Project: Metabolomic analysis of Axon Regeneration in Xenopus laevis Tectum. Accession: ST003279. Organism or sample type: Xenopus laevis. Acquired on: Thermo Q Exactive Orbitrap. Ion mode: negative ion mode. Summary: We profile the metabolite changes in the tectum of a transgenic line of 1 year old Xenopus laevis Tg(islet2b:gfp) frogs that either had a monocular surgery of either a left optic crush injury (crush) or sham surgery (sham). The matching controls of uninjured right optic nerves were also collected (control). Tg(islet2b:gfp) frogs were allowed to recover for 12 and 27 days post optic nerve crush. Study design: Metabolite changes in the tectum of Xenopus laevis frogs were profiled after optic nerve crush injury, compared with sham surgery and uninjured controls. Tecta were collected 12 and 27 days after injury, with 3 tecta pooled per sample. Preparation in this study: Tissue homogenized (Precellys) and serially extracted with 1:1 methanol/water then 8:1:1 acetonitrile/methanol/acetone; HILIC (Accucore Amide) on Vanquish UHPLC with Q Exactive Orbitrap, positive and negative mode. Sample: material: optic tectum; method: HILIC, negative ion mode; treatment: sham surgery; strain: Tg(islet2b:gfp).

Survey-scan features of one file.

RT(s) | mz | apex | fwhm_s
61 | 512.296 | 1.0e5 | 10
61 | 470.249 | 1.0e5 | 9
61 | 156.865 | 9.2e4 | 15
61 | 397.275 | 9.2e4 | 9
61 | 151.873 | 8.9e4 | 9
61 | 214.859 | 8.6e4 | 18
61 | 241.758 | 8.5e4 | 18
61 | 353.143 | 8.3e4 | 15
61 | 199.799 | 7.6e4 | 8
61 | 190.004 | 7.5e4 | 9
61 | 243.755 | 7.4e4 | 15
61 | 138.895 | 7.2e4 | 8
61 | 485.267 | 7.2e4 | 8
61 | 170.072 | 6.9e4 | 110
61 | 158.900 | 6.6e4 | 14
61 | 235.918 | 6.5e4 | 15
61 | 239.060 | 6.3e4 | 10
61 | 459.198 | 5.8e4 | 25
61 | 298.943 | 5.8e4 | 28
61 | 401.143 | 5.7e4 | 7
61 | 118.899 | 5.6e4 | 13
61 | 461.195 | 5.5e4 | 17
61 | 309.171 | 5.2e4 | 12
61 | 277.145 | 5.0e4 | 18
61 | 246.948 | 4.7e4 | 9
61 | 424.226 | 4.5e4 | 14
61 | 213.911 | 4.3e4 | 5
61 | 178.843 | 4.3e4 | 17
61 | 466.072 | 4.0e4 | 17
61 | 718.349 | 3.9e4 | 17
61 | 490.072 | 3.9e4 | 16
61 | 211.786 | 3.9e4 | 16
61 | 793.543 | 3.7e4 | 14
61 | 273.827 | 3.6e4 | 30
61 | 87.724 | 3.6e4 | 18
61 | 87.725 | 3.6e4 | 42
61 | 181.837 | 3.4e4 | 16
61 | 488.075 | 3.3e4 | 10
62 | 171.831 | 6.5e5 | 15
62 | 342.120 | 5.6e5 | 15
62 | 169.863 | 4.0e5 | 32
62 | 173.828 | 2.5e5 | 17
62 | 301.218 | 2.2e5 | 15
62 | 134.865 | 1.9e5 | 5
62 | 156.056 | 1.2e5 | 9
62 | 203.064 | 8.6e4 | 14
62 | 791.546 | 8.5e4 | 22
62 | 221.082 | 8.3e4 | 10
62 | 420.251 | 7.7e4 | 10
62 | 335.052 | 6.7e4 | 12
62 | 865.504 | 6.3e4 | 6
62 | 437.222 | 6.0e4 | 20
62 | 297.107 | 5.5e4 | 9
62 | 182.996 | 5.3e4 | 17
62 | 435.206 | 4.6e4 | 15
62 | 526.311 | 4.3e4 | 7
62 | 835.526 | 3.9e4 | 15
62 | 135.019 | 3.6e4 | 14
62 | 87.725 | 3.4e4 | 26
62 | 636.370 | 3.3e4 | 12
63 | 332.091 | 6.3e5 | 8
63 | 132.867 | 5.2e5 | 10
63 | 140.985 | 3.5e5 | 8
63 | 172.084 | 3.2e5 | 17
63 | 196.901 | 8.4e4 | 15
63 | 827.590 | 6.2e4 | 20
63 | 329.249 | 5.8e4 | 19
63 | 207.012 | 5.4e4 | 20
63 | 170.863 | 5.1e4 | 20
63 | 800.562 | 4.8e4 | 19
63 | 205.035 | 4.8e4 | 25
63 | 381.057 | 4.6e4 | 39
63 | 229.113 | 3.7e4 | 17
63 | 206.082 | 3.4e4 | 17
63 | 819.519 | 3.4e4 | 16
64 | 137.891 | 6.9e5 | 8
64 | 160.841 | 2.9e5 | 7
64 | 172.109 | 5.2e4 | 17
67 | 190.928 | 2.0e5 | 13
67 | 163.024 | 7.8e4 | 19
68 | 187.097 | 1.1e5 | 29
68 | 172.096 | 4.1e4 | 21
69 | 158.938 | 2.3e5 | 22
69 | 134.046 | 8.4e4 | 16
69 | 91.012 | 5.5e4 | 16
70 | 132.899 | 6.4e5 | 13
70 | 195.805 | 7.5e4 | 7
71 | 188.949 | 1.9e5 | 13
71 | 135.970 | 1.8e5 | 12
71 | 277.123 | 1.1e5 | 15
71 | 313.100 | 8.8e4 | 13
71 | 889.629 | 5.2e4 | 20
71 | 806.547 | 4.1e4 | 16
72 | 82.971 | 3.2e5 | 21
72 | 135.075 | 1.9e5 | 14
72 | 826.643 | 5.7e4 | 19
72 | 192.051 | 3.9e4 | 9
74 | 162.838 | 3.4e5 | 4
74 | 90.979 | 3.8e4 | 21
75 | 142.928 | 5.0e5 | 7
